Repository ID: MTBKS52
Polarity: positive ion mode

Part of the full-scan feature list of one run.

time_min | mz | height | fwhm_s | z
14.91 | 562.541 | 2.5e1 | 8 | -
14.91 | 564.548 | 2.3e1 | 7 | -
14.91 | 142.995 | 2.1e1 | 17 | -
14.91 | 101.508 | 1.9e1 | 8 | -
14.92 | 304.978 | 5.0e1 | 11 | -
14.92 | 311.263 | 3.4e1 | 5 | -
14.92 | 687.139 | 2.9e1 | 16 | -
14.92 | 165.995 | 2.4e1 | 8 | -
14.92 | 1023.474 | 1.6e1 | 7 | -
14.92 | 566.580 | 2.5e1 | 4 | -
14.92 | 550.546 | 2.3e1 | 6 | -
14.92 | 1026.507 | 2.0e1 | 3 | -
14.92 | 453.788 | 1.8e1 | 8 | -
14.92 | 646.628 | 1.8e1 | 3 | -
14.92 | 506.482 | 1.7e1 | 6 | -
14.93 | 602.568 | 2.2e1 | 8 | -
14.93 | 713.233 | 2.1e1 | 7 | -
14.93 | 608.607 | 2.0e1 | 5 | -
14.93 | 604.582 | 1.9e1 | 11 | -
14.93 | 417.258 | 1.6e1 | 4 | -
14.94 | 182.968 | 4.3e1 | 12 | -
14.94 | 239.243 | 2.4e1 | 4 | -
14.94 | 544.215 | 2.3e1 | 5 | -
14.94 | 526.535 | 1.7e1 | 3 | -
14.94 | 182.198 | 1.6e1 | 9 | -
14.95 | 291.617 | 2.6e1 | 4 | -
14.95 | 552.556 | 2.3e1 | 9 | -
14.95 | 578.565 | 2.0e1 | 3 | -
14.95 | 545.217 | 2.0e1 | 4 | -
14.95 | 633.416 | 1.9e1 | 6 | -
14.95 | 457.354 | 1.7e1 | 7 | -
14.96 | 534.508 | 2.4e1 | 10 | -
14.96 | 596.629 | 1.8e1 | 9 | -
14.97 | 543.210 | 7.6e1 | 12 | -
14.97 | 449.272 | 7.6e1 | 17 | -
14.97 | 970.576 | 2.8e1 | 4 | -
14.97 | 576.563 | 2.1e1 | 6 | -
14.98 | 245.887 | 4.3e1 | 7 | -
14.98 | 687.151 | 3.7e1 | 4 | -
14.98 | 554.565 | 2.2e1 | 8 | -
14.98 | 715.203 | 2.0e1 | 3 | -
14.98 | 617.423 | 3.4e1 | 8 | -
14.98 | 144.983 | 3.1e1 | 5 | -
14.98 | 377.321 | 2.4e1 | 5 | -
14.98 | 689.142 | 1.8e1 | 5 | -
14.98 | 241.888 | 1.8e1 | 6 | -
14.98 | 1026.513 | 1.6e1 | 3 | -
14.99 | 399.403 | 3.8e1 | 6 | -
14.99 | 684.168 | 2.5e1 | 11 | -
14.99 | 639.153 | 2.0e1 | 5 | -
15.00 | 599.417 | 6.5e1 | 7 | -
15.00 | 615.406 | 4.5e1 | 4 | -
15.00 | 601.438 | 2.5e1 | 3 | -
15.00 | 291.627 | 2.5e1 | 5 | -
15.00 | 540.203 | 2.1e1 | 5 | -
15.01 | 376.324 | 6.7e1 | 8 | 1
15.01 | 335.176 | 3.8e1 | 3 | -
15.01 | 582.238 | 2.8e1 | 13 | -
15.01 | 508.499 | 2.7e1 | 8 | -
15.01 | 245.232 | 2.7e1 | 5 | -
15.01 | 334.172 | 2.3e1 | 3 | -
15.01 | 639.397 | 1.9e1 | 4 | -
15.02 | 536.522 | 3.5e1 | 12 | -
15.02 | 142.992 | 2.6e1 | 5 | -
15.02 | 590.574 | 2.2e1 | 11 | -
15.02 | 291.620 | 2.2e1 | 8 | -
15.02 | 549.515 | 1.8e1 | 7 | -
15.03 | 376.330 | 4.9e1 | 4 | -
15.03 | 713.486 | 3.8e1 | 5 | -
15.03 | 615.416 | 3.4e1 | 13 | -
15.03 | 145.958 | 3.0e1 | 5 | -
15.03 | 138.982 | 2.7e1 | 5 | -
15.03 | 687.142 | 2.3e1 | 4 | -
15.03 | 1025.505 | 2.3e1 | 14 | -
15.03 | 530.353 | 2.0e1 | 5 | -
15.03 | 689.159 | 1.6e1 | 7 | -
15.03 | 538.534 | 2.7e1 | 10 | -
15.03 | 540.561 | 2.3e1 | 7 | -
15.03 | 529.258 | 2.2e1 | 5 | -
15.03 | 620.622 | 2.1e1 | 8 | -
15.03 | 244.892 | 2.0e1 | 6 | -
15.04 | 449.273 | 6.6e1 | 11 | -
15.04 | 510.501 | 3.2e1 | 15 | -
15.04 | 505.266 | 3.1e1 | 5 | -
15.04 | 829.522 | 2.9e1 | 5 | -
15.04 | 644.610 | 1.9e1 | 3 | -
15.05 | 542.219 | 5.5e1 | 20 | -
15.05 | 991.555 | 3.6e1 | 6 | -
15.05 | 566.579 | 2.6e1 | 6 | -
15.05 | 688.665 | 2.0e1 | 3 | -
15.05 | 506.485 | 1.9e1 | 6 | -
15.06 | 634.621 | 2.3e1 | 9 | -
15.06 | 1026.489 | 2.1e1 | 4 | -
15.06 | 633.611 | 2.0e1 | 4 | -
15.06 | 650.661 | 1.9e1 | 5 | -
15.07 | 621.279 | 6.6e1 | 4 | 1
15.07 | 186.987 | 4.8e1 | 7 | -
15.07 | 969.567 | 3.4e1 | 4 | -
15.07 | 534.503 | 2.6e1 | 6 | -
15.07 | 970.611 | 2.1e1 | 3 | -
15.08 | 713.493 | 3.1e1 | 6 | -
15.08 | 580.586 | 2.9e1 | 5 | -
15.08 | 550.534 | 2.8e1 | 4 | -
15.08 | 682.161 | 2.7e1 | 14 | -
15.08 | 482.467 | 2.3e1 | 6 | -
15.09 | 543.206 | 6.9e1 | 6 | 1
15.09 | 115.969 | 6.1e1 | 41 | -
15.09 | 245.886 | 4.1e1 | 3 | -
15.09 | 578.570 | 3.2e1 | 8 | -
15.09 | 992.562 | 2.0e1 | 4 | -
15.09 | 676.674 | 1.8e1 | 4 | -
15.09 | 385.215 | 1.7e1 | 5 | -
15.09 | 186.984 | 5.1e1 | 5 | -
15.09 | 357.300 | 3.6e1 | 4 | -
15.09 | 580.215 | 3.4e1 | 16 | -
15.09 | 730.524 | 3.2e1 | 3 | -
15.09 | 580.594 | 3.2e1 | 7 | -
15.09 | 602.573 | 3.1e1 | 8 | -
15.09 | 643.135 | 2.2e1 | 9 | -
15.10 | 291.277 | 4.5e1 | 4 | -
15.10 | 606.607 | 3.2e1 | 5 | 1
15.10 | 536.531 | 3.0e1 | 5 | -
15.10 | 117.964 | 2.7e1 | 9 | -
15.10 | 684.157 | 2.4e1 | 10 | -
15.10 | 337.291 | 2.4e1 | 3 | -
15.10 | 567.570 | 2.0e1 | 7 | -
15.11 | 508.492 | 3.4e1 | 19 | 1
15.11 | 190.005 | 2.2e1 | 5 | -
15.11 | 579.569 | 1.9e1 | 7 | -
15.12 | 304.977 | 3.0e1 | 7 | -
15.12 | 991.574 | 2.7e1 | 4 | -
15.12 | 975.577 | 2.6e1 | 10 | -
15.12 | 331.292 | 2.5e1 | 4 | -
15.12 | 512.533 | 2.4e1 | 4 | -
15.12 | 486.298 | 2.2e1 | 4 | -
15.12 | 182.196 | 1.9e1 | 4 | -
15.12 | 584.233 | 1.9e1 | 4 | -
15.13 | 539.204 | 4.4e1 | 7 | -
15.13 | 522.508 | 3.5e1 | 18 | -
15.13 | 622.634 | 3.2e1 | 11 | -
15.13 | 510.511 | 2.8e1 | 2 | -
15.13 | 117.968 | 2.4e1 | 6 | -
15.14 | 182.966 | 5.4e1 | 12 | -
15.14 | 538.535 | 3.6e1 | 7 | 1
15.14 | 608.616 | 3.1e1 | 11 | -
15.14 | 650.674 | 2.7e1 | 5 | -
15.14 | 551.535 | 1.6e1 | 6 | -
15.14 | 223.993 | 4.6e1 | 19 | -
15.14 | 465.275 | 3.1e1 | 5 | -
15.14 | 969.580 | 2.9e1 | 7 | -
15.14 | 239.246 | 2.5e1 | 4 | -
15.14 | 484.492 | 1.7e1 | 5 | -
15.14 | 570.500 | 1.7e1 | 6 | -
15.15 | 145.959 | 5.2e1 | 25 | -
15.15 | 614.567 | 1.8e1 | 7 | -
15.16 | 550.548 | 3.8e1 | 3 | -
15.16 | 641.136 | 2.8e1 | 3 | -
15.16 | 566.567 | 2.6e1 | 3 | -
15.16 | 529.260 | 2.5e1 | 4 | -
15.16 | 146.985 | 2.4e1 | 10 | -
15.16 | 520.486 | 2.3e1 | 4 | -
15.16 | 256.924 | 2.3e1 | 4 | -
15.16 | 662.656 | 2.1e1 | 10 | -
15.16 | 586.528 | 1.7e1 | 4 | -
15.16 | 591.577 | 1.6e1 | 5 | -
15.17 | 284.919 | 4.2e1 | 13 | -
15.17 | 540.207 | 1.9e1 | 5 | -
15.17 | 113.520 | 1.9e1 | 15 | -
15.18 | 114.018 | 3.0e1 | 38 | -
15.18 | 609.615 | 2.8e1 | 7 | -
15.18 | 244.898 | 1.9e1 | 4 | -
15.19 | 617.430 | 5.3e1 | 6 | 1
15.19 | 101.509 | 4.2e1 | 37 | -
15.19 | 110.020 | 3.0e1 | 22 | -
15.19 | 632.617 | 2.7e1 | 15 | -
15.20 | 543.207 | 4.9e1 | 4 | -
15.20 | 142.994 | 4.0e1 | 24 | -
15.20 | 505.253 | 2.6e1 | 6 | -
15.20 | 601.445 | 2.4e1 | 5 | -
15.20 | 567.577 | 2.3e1 | 5 | -
15.20 | 156.996 | 2.2e1 | 22 | -
15.20 | 603.574 | 2.2e1 | 4 | -
15.20 | 523.502 | 1.9e1 | 10 | -
15.20 | 599.419 | 4.5e1 | 10 | -
15.20 | 524.517 | 3.6e1 | 5 | -
15.20 | 618.606 | 3.6e1 | 15 | -
15.20 | 633.416 | 3.6e1 | 6 | -
15.20 | 687.140 | 2.9e1 | 4 | -
15.20 | 498.507 | 2.7e1 | 6 | -
15.20 | 523.245 | 2.7e1 | 11 | -
15.20 | 969.560 | 2.1e1 | 6 | -
15.20 | 486.291 | 1.8e1 | 4 | -
15.20 | 581.593 | 1.8e1 | 3 | -
15.20 | 241.890 | 1.6e1 | 4 | -
15.21 | 182.969 | 5.9e1 | 23 | -
15.21 | 606.612 | 3.7e1 | 3 | -
15.21 | 621.629 | 2.4e1 | 7 | -
15.21 | 991.558 | 2.1e1 | 4 | -
15.21 | 871.520 | 2.0e1 | 6 | -
15.22 | 548.528 | 3.6e1 | 8 | -
15.22 | 522.509 | 2.9e1 | 3 | -
15.22 | 100.962 | 2.8e1 | 9 | -
15.22 | 506.480 | 2.4e1 | 5 | -
15.22 | 380.351 | 2.0e1 | 6 | -
15.22 | 256.920 | 2.0e1 | 8 | -
15.23 | 526.538 | 3.4e1 | 16 | -
15.23 | 532.481 | 2.7e1 | 4 | -
15.23 | 624.654 | 2.0e1 | 3 | -
15.24 | 186.985 | 5.5e1 | 9 | -
15.24 | 138.983 | 4.2e1 | 15 | -
15.24 | 338.346 | 3.3e1 | 7 | -
15.24 | 540.548 | 3.1e1 | 12 | -
15.24 | 600.418 | 2.6e1 | 3 | -
15.24 | 593.601 | 2.4e1 | 5 | -
15.25 | 829.518 | 4.8e1 | 4 | -
15.25 | 578.566 | 3.9e1 | 7 | -
15.25 | 549.526 | 2.7e1 | 11 | -
15.25 | 616.434 | 2.6e1 | 5 | -
15.25 | 674.668 | 2.2e1 | 3 | -
15.25 | 492.458 | 2.0e1 | 5 | -
15.25 | 304.978 | 1.8e1 | 5 | -
15.25 | 641.128 | 1.8e1 | 3 | -
15.25 | 145.963 | 4.9e1 | 9 | -
15.25 | 536.530 | 4.3e1 | 6 | -
15.25 | 548.519 | 4.2e1 | 7 | -
15.25 | 566.568 | 4.1e1 | 2 | -
15.25 | 568.593 | 2.9e1 | 6 | -
15.25 | 465.264 | 2.6e1 | 3 | -
15.25 | 551.530 | 2.6e1 | 5 | -
15.25 | 272.125 | 2.2e1 | 5 | -
15.25 | 273.135 | 2.1e1 | 4 | -
15.25 | 535.514 | 2.0e1 | 5 | -
15.25 | 518.483 | 1.9e1 | 9 | -
15.26 | 824.558 | 2.7e1 | 4 | -
15.26 | 117.966 | 2.5e1 | 6 | -
15.26 | 563.548 | 2.0e1 | 10 | -
15.27 | 650.670 | 2.2e1 | 5 | -
15.27 | 656.629 | 2.1e1 | 4 | -
15.27 | 529.260 | 1.9e1 | 9 | -
15.27 | 308.297 | 1.8e1 | 4 | -
15.28 | 648.649 | 2.5e1 | 4 | -
15.28 | 588.544 | 2.2e1 | 5 | -
15.29 | 604.586 | 3.0e1 | 4 | 1
15.29 | 113.968 | 1.7e1 | 9 | -
15.30 | 566.567 | 3.7e1 | 2 | -
15.30 | 620.617 | 3.2e1 | 5 | -
15.30 | 610.629 | 3.0e1 | 5 | -
15.30 | 525.527 | 2.0e1 | 7 | -
15.30 | 641.143 | 2.0e1 | 3 | -
15.30 | 607.604 | 1.8e1 | 6 | -
15.31 | 371.108 | 5.2e1 | 5 | -
15.31 | 580.582 | 4.0e1 | 13 | -
15.31 | 618.603 | 3.0e1 | 6 | -
15.31 | 554.565 | 3.0e1 | 8 | 1
15.31 | 615.264 | 6.6e1 | 3 | -
15.31 | 559.137 | 5.1e1 | 2 | -
15.31 | 582.216 | 4.4e1 | 3 | -
15.31 | 657.262 | 4.2e1 | 4 | -
15.31 | 622.636 | 3.5e1 | 8 | -
15.31 | 337.280 | 3.2e1 | 8 | -
15.31 | 265.256 | 3.0e1 | 4 | -
15.31 | 582.603 | 2.9e1 | 4 | -
15.31 | 615.412 | 2.8e1 | 5 | -
15.31 | 580.216 | 2.5e1 | 7 | -
15.31 | 572.529 | 2.3e1 | 6 | -
15.32 | 625.277 | 5.1e1 | 4 | -
15.32 | 592.583 | 4.6e1 | 6 | -
15.32 | 424.325 | 4.1e1 | 3 | -
15.32 | 357.288 | 4.0e1 | 4 | -
15.32 | 562.547 | 3.7e1 | 6 | -
15.32 | 632.615 | 3.5e1 | 4 | -
15.32 | 560.142 | 3.3e1 | 4 | -
15.32 | 602.565 | 2.6e1 | 8 | -
15.32 | 484.497 | 2.4e1 | 10 | -
15.32 | 167.990 | 1.7e1 | 9 | -
15.33 | 467.283 | 3.6e1 | 3 | 1
15.33 | 648.660 | 2.8e1 | 5 | -
15.33 | 494.484 | 2.6e1 | 4 | -
15.33 | 690.693 | 2.2e1 | 5 | -
15.33 | 634.446 | 2.1e1 | 6 | -
15.33 | 642.251 | 2.1e1 | 4 | -
15.33 | 551.551 | 2.0e1 | 4 | -
15.33 | 481.320 | 2.0e1 | 5 | -
15.34 | 576.562 | 4.5e1 | 5 | -
15.34 | 534.510 | 3.5e1 | 14 | -
15.34 | 546.499 | 2.9e1 | 12 | -
15.35 | 599.424 | 6.4e1 | 4 | -
15.35 | 165.995 | 5.3e1 | 36 | -
15.35 | 510.500 | 4.2e1 | 9 | -
15.35 | 496.486 | 3.9e1 | 7 | -
15.35 | 660.650 | 2.5e1 | 4 | -
15.35 | 706.713 | 1.9e1 | 5 | -
15.36 | 600.422 | 5.2e1 | 5 | -
15.36 | 536.529 | 3.8e1 | 4 | -
15.36 | 638.660 | 3.0e1 | 5 | -
15.36 | 553.569 | 2.4e1 | 6 | -
15.36 | 584.501 | 2.1e1 | 3 | -
15.36 | 623.638 | 2.0e1 | 10 | -
15.36 | 447.249 | 1.8e1 | 4 | -
15.36 | 607.604 | 3.7e1 | 4 | -
15.36 | 548.521 | 3.5e1 | 5 | -
15.36 | 101.012 | 3.4e1 | 37 | -
15.36 | 662.653 | 2.2e1 | 3 | -
15.36 | 244.891 | 2.2e1 | 8 | -
15.36 | 541.550 | 2.0e1 | 5 | -
15.36 | 670.631 | 1.9e1 | 7 | -
15.36 | 509.299 | 1.8e1 | 2 | -
15.36 | 575.543 | 1.8e1 | 5 | -
15.36 | 561.533 | 1.7e1 | 6 | -
15.37 | 676.682 | 2.5e1 | 6 | -
15.38 | 606.597 | 4.5e1 | 3 | -
15.38 | 566.569 | 4.4e1 | 3 | -
15.38 | 338.339 | 3.3e1 | 4 | -
15.38 | 632.618 | 3.3e1 | 6 | -
15.38 | 560.536 | 2.9e1 | 5 | -
15.38 | 494.473 | 2.5e1 | 4 | -
15.38 | 480.454 | 2.4e1 | 9 | -
15.38 | 663.658 | 2.0e1 | 3 | -
15.38 | 286.914 | 1.9e1 | 7 | -
15.38 | 718.728 | 1.8e1 | 7 | -
15.39 | 534.503 | 4.4e1 | 7 | -
15.39 | 604.592 | 3.9e1 | 8 | -
15.39 | 588.554 | 3.6e1 | 11 | -
15.39 | 554.575 | 3.5e1 | 3 | -
15.39 | 591.578 | 2.5e1 | 4 | -
15.39 | 528.544 | 1.8e1 | 4 | -
15.40 | 622.632 | 4.1e1 | 6 | -
15.40 | 548.532 | 3.5e1 | 8 | -
15.40 | 565.565 | 2.5e1 | 11 | -
15.40 | 449.274 | 2.5e1 | 9 | -
15.40 | 256.916 | 2.3e1 | 4 | -
15.40 | 501.381 | 1.8e1 | 6 | -
15.40 | 523.518 | 1.7e1 | 8 | -
15.41 | 576.551 | 3.9e1 | 19 | -
15.41 | 518.473 | 1.7e1 | 7 | -
15.42 | 550.540 | 5.6e1 | 16 | -
15.42 | 245.888 | 4.2e1 | 16 | -
15.42 | 223.997 | 4.1e1 | 11 | -
15.42 | 520.497 | 3.9e1 | 7 | -
15.42 | 526.549 | 3.9e1 | 5 | -
15.42 | 335.315 | 3.5e1 | 3 | -
15.42 | 642.585 | 2.2e1 | 4 | -
15.42 | 182.967 | 5.1e1 | 3 | -
15.42 | 540.552 | 4.3e1 | 9 | -
15.42 | 337.276 | 3.6e1 | 7 | -
15.42 | 284.915 | 3.6e1 | 10 | -
15.43 | 582.597 | 3.1e1 | 6 | -
15.43 | 581.590 | 2.8e1 | 8 | -
15.43 | 690.694 | 2.4e1 | 5 | 1
15.43 | 609.623 | 1.9e1 | 3 | -
15.43 | 639.668 | 1.6e1 | 7 | -
15.44 | 610.628 | 3.8e1 | 8 | -
15.45 | 524.526 | 4.8e1 | 29 | 1
15.45 | 453.795 | 2.9e1 | 9 | -
15.45 | 575.533 | 2.5e1 | 5 | -
15.45 | 638.668 | 2.3e1 | 4 | -
15.45 | 704.719 | 1.9e1 | 4 | -
15.45 | 617.587 | 1.7e1 | 4 | -
15.46 | 595.613 | 2.5e1 | 13 | -
15.46 | 775.466 | 1.8e1 | 3 | -
15.47 | 100.014 | 5.8e1 | 40 | -
15.47 | 560.524 | 3.7e1 | 8 | -
15.47 | 602.571 | 3.5e1 | 13 | -
15.47 | 494.825 | 1.9e1 | 3 | -
15.47 | 927.255 | 1.8e1 | 5 | -
15.47 | 508.488 | 2.9e1 | 3 | -
15.47 | 644.620 | 2.4e1 | 6 | -
15.47 | 628.582 | 2.3e1 | 4 | -
15.47 | 733.458 | 2.2e1 | 4 | -
15.47 | 700.675 | 2.0e1 | 4 | -
15.48 | 182.971 | 5.3e1 | 7 | -
15.48 | 620.618 | 4.5e1 | 8 | -
15.48 | 577.554 | 3.0e1 | 13 | -
15.48 | 314.284 | 2.6e1 | 5 | -
15.48 | 117.967 | 2.2e1 | 8 | -
15.48 | 541.563 | 1.9e1 | 6 | -
15.49 | 580.590 | 4.7e1 | 5 | -
15.49 | 604.581 | 4.6e1 | 10 | -
15.49 | 512.524 | 2.7e1 | 5 | -
15.49 | 482.476 | 2.2e1 | 4 | -
15.50 | 145.962 | 3.9e1 | 6 | -
15.50 | 579.576 | 3.6e1 | 13 | -
15.50 | 526.545 | 3.6e1 | 5 | -
15.50 | 616.593 | 3.4e1 | 9 | -
15.50 | 223.997 | 3.3e1 | 3 | -
15.50 | 589.563 | 2.2e1 | 5 | -
15.51 | 337.282 | 3.7e1 | 10 | -
15.51 | 569.598 | 2.5e1 | 12 | -
15.51 | 506.481 | 2.2e1 | 4 | 1
15.51 | 453.787 | 1.9e1 | 4 | -
15.52 | 186.985 | 5.6e1 | 17 | -
15.52 | 540.551 | 4.2e1 | 6 | -
15.52 | 335.303 | 2.9e1 | 5 | -
15.52 | 613.565 | 1.9e1 | 3 | -
15.52 | 535.515 | 1.8e1 | 3 | -
15.53 | 140.998 | 6.6e1 | 6 | -
15.53 | 496.486 | 3.6e1 | 3 | -
15.53 | 495.308 | 2.4e1 | 2 | -
15.53 | 492.452 | 2.1e1 | 12 | -
15.53 | 401.297 | 1.8e1 | 4 | -
